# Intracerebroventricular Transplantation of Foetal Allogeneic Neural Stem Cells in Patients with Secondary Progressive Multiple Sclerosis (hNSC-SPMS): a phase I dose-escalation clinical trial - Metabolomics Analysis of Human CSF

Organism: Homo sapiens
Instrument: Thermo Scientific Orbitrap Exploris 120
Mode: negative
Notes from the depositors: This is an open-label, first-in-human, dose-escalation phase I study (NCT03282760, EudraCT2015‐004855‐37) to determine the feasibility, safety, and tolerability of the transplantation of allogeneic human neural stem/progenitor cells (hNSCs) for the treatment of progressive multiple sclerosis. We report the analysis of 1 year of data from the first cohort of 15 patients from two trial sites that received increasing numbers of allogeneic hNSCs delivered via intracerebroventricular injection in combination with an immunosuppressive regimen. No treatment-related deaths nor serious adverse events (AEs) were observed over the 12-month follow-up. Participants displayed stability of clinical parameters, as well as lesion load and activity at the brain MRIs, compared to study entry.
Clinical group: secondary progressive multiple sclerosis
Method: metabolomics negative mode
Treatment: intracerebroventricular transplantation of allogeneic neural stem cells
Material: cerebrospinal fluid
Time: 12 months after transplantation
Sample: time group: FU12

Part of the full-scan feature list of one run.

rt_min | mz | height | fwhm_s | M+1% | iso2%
0.96 | 195.9058 | 1.0e5 | 13 | - | -
0.97 | 91.0221 | 9.1e4 | 2 | - | -
1.06 | 91.0221 | 8.0e4 | 2 | - | -
1.06 | 172.9942 | 1.3e5 | 6 | - | -
1.07 | 129.0558 | 4.3e5 | 9 | 7 | -
1.07 | 68.0142 | 1.5e5 | 55 | - | -
1.08 | 98.0248 | 1.5e5 | 18 | - | -
1.08 | 312.8229 | 6.6e4 | 59 | - | -
1.10 | 91.0221 | 8.3e4 | 2 | - | -
1.10 | 160.9769 | 7.0e4 | 27 | - | -
1.13 | 94.9806 | 1.0e5 | 6 | - | -
1.15 | 91.0221 | 7.0e4 | 4 | - | -
1.15 | 94.9251 | 7.3e4 | 53 | - | -
1.17 | 86.0248 | 9.4e4 | 59 | - | -
1.17 | 109.0408 | 7.6e4 | 52 | - | -
1.18 | 87.0088 | 1.2e5 | 7 | - | -
1.18 | 164.0718 | 8.6e5 | 14 | - | -
1.21 | 94.9806 | 9.4e4 | 13 | - | -
1.23 | 91.0221 | 6.5e4 | 1 | - | -
1.24 | 83.0251 | 3.9e5 | 54 | - | -
1.24 | 97.0408 | 6.6e4 | 55 | - | -
1.27 | 87.0088 | 1.1e5 | 4 | - | -
1.27 | 114.9341 | 1.1e5 | 31 | - | -
1.28 | 96.9601 | 2.0e5 | 29 | - | -
1.28 | 115.0514 | 9.7e4 | 47 | - | -
1.30 | 75.0088 | 2.0e5 | 43 | - | -
1.30 | 165.0751 | 8.7e4 | 13 | - | -
1.30 | 132.9235 | 6.1e4 | 51 | - | -
1.31 | 98.0248 | 1.7e5 | 21 | - | -
1.32 | 121.0296 | 7.0e4 | 19 | - | -
1.34 | 74.0248 | 1.9e5 | 8 | - | -
1.34 | 96.9601 | 1.8e5 | 2 | - | -
1.34 | 87.0088 | 1.2e5 | 2 | - | -
1.34 | 158.9786 | 1.1e5 | 21 | - | -
1.35 | 287.0110 | 8.4e4 | 32 | - | -
1.36 | 176.9811 | 6.8e4 | 29 | 19 | -
1.36 | 159.0150 | 3.6e5 | 34 | - | -
1.37 | 126.9647 | 4.3e5 | 9 | - | -
1.37 | 222.9766 | 1.2e5 | 28 | - | -
1.37 | 124.0404 | 7.7e4 | 37 | - | -
1.37 | 96.9697 | 1.0e5 | 22 | - | -
1.38 | 236.9923 | 1.7e5 | 29 | - | -
1.38 | 144.9993 | 1.5e5 | 27 | - | -
1.38 | 203.0231 | 6.4e5 | 36 | - | -
1.38 | 93.0207 | 1.0e5 | 42 | - | -
1.39 | 96.9601 | 2.0e5 | 7 | - | -
1.40 | 114.9341 | 1.2e5 | 8 | - | -
1.40 | 272.9953 | 6.8e4 | 32 | - | -
1.40 | 91.0221 | 6.3e4 | 2 | - | -
1.41 | 202.0264 | 5.0e5 | 36 | - | -
1.41 | 301.0267 | 8.3e4 | 25 | - | -
1.42 | 203.0295 | 9.6e4 | 36 | - | -
1.44 | 126.9647 | 4.4e5 | 8 | - | -
1.44 | 91.0221 | 7.0e4 | 3 | - | -
1.45 | 172.9942 | 7.9e5 | 24 | - | -
1.46 | 74.0248 | 1.9e5 | 2 | - | -
1.49 | 74.0248 | 1.8e5 | 8 | - | -
1.51 | 91.0221 | 6.3e4 | 1 | - | -
1.53 | 202.9874 | 3.9e5 | 35 | - | -
1.55 | 188.9718 | 1.5e5 | 31 | - | -
1.57 | 98.0248 | 1.7e5 | 21 | - | -
1.59 | 96.9601 | 1.5e5 | 4 | - | -
1.59 | 91.0221 | 7.9e4 | 5 | - | -
1.61 | 121.0296 | 6.7e4 | 5 | - | -
1.62 | 124.0404 | 7.3e4 | 17 | - | -
1.62 | 74.0248 | 1.8e5 | 1 | - | -
1.63 | 188.9718 | 1.6e5 | 3 | - | -
1.65 | 96.9601 | 1.3e5 | 2 | - | -
1.66 | 74.0248 | 1.6e5 | 2 | - | -
1.69 | 91.0221 | 7.1e4 | 6 | - | -
1.72 | 74.0248 | 1.8e5 | 16 | - | -
1.73 | 189.0074 | 4.1e5 | 36 | 6 | -
1.73 | 269.0130 | 2.6e5 | 35 | 13 | -
1.73 | 283.0286 | 2.2e5 | 36 | - | -
1.73 | 188.0132 | 1.6e5 | 33 | - | -
1.74 | 113.0357 | 6.9e4 | 53 | - | -
1.74 | 143.0714 | 9.3e4 | 16 | - | -
1.74 | 199.0071 | 8.9e4 | 2 | - | -
1.74 | 329.0216 | 7.1e4 | 8 | - | -
1.75 | 172.9942 | 1.0e6 | 11 | 5 | 17
1.75 | 188.9718 | 3.1e5 | 5 | - | -
1.75 | 220.9602 | 2.0e5 | 46 | 9 | -
1.75 | 134.0473 | 1.8e5 | 3 | - | -
1.75 | 173.9950 | 1.3e5 | 35 | - | -
1.75 | 240.9816 | 1.1e5 | 8 | - | -
1.75 | 254.9973 | 2.0e5 | 8 | 11 | -
1.75 | 160.9356 | 1.5e5 | 8 | - | -
1.75 | 284.9906 | 5.9e4 | 10 | - | -
1.76 | 774.8224 | 5.2e5 | 1 | 89 | -
1.76 | 516.2124 | 1.9e5 | 1 | - | -
1.76 | 158.9786 | 1.7e5 | 13 | - | -
1.76 | 241.0831 | 9.6e4 | 1 | - | -
1.76 | 202.9874 | 8.0e5 | 14 | - | -
1.76 | 144.9993 | 1.3e5 | 9 | - | -
1.76 | 247.1187 | 1.0e5 | 1 | - | -
1.76 | 176.9501 | 7.2e4 | 42 | - | -
1.77 | 176.9703 | 8.1e4 | 45 | - | -
1.77 | 217.0031 | 1.2e6 | 17 | 7 | -
1.77 | 236.9713 | 4.3e5 | 48 | - | -
1.77 | 271.0701 | 1.8e5 | 1 | - | -
